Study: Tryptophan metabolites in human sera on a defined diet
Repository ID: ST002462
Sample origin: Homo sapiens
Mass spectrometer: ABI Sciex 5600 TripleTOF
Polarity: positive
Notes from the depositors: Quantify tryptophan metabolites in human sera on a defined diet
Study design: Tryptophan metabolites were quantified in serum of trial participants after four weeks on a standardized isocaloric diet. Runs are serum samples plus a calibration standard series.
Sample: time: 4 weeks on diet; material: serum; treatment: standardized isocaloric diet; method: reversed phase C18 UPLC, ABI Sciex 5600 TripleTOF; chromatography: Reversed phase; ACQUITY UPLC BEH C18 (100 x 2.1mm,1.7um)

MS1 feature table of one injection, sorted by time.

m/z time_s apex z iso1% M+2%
278.246 1017 1.4e2 - - -
161.148 1017 1.2e2 - - -
241.205 1017 1.0e2 - - -
123.092 1017 9.7e1 - - -
343.305 1019 7.2e2 1 35 -
481.316 1019 4.8e2 1 29 -
323.190 1019 2.4e2 - - -
435.398 1019 2.0e2 - - -
421.386 1019 1.8e2 - - -
432.410 1019 1.7e2 - - -
339.305 1019 1.2e2 - - -
373.274 1019 1.2e2 - - -
155.121 1019 9.0e1 - - -
143.120 1019 7.7e1 - - -
371.362 1021 4.6e2 - - -
377.387 1021 3.1e2 - - -
401.354 1021 2.0e2 - - -
393.256 1021 1.8e2 - - -
239.116 1021 1.5e2 - - -
273.200 1021 1.4e2 - - -
284.300 1021 1.1e2 - - -
253.208 1021 9.4e1 - - -
374.350 1024 2.4e2 - - -
385.392 1024 2.4e2 - - -
477.456 1024 2.4e2 - - -
429.375 1026 1.1e3 1 29 -
124.098 1026 7.2e2 - - -
108.090 1026 4.9e2 - - -
358.179 1026 4.2e2 - - -
305.284 1026 2.9e2 - - -
169.140 1026 2.4e2 - - -
401.387 1026 2.4e2 - - -
473.417 1026 2.3e2 - - -
351.330 1026 1.8e2 - - -
143.973 1026 1.3e2 - - -
164.160 1026 1.2e2 - - -
215.150 1026 1.2e2 - - -
121.039 1026 1.2e2 - - -
84.966 1026 1.2e2 - - -
199.116 1026 1.2e2 - - -
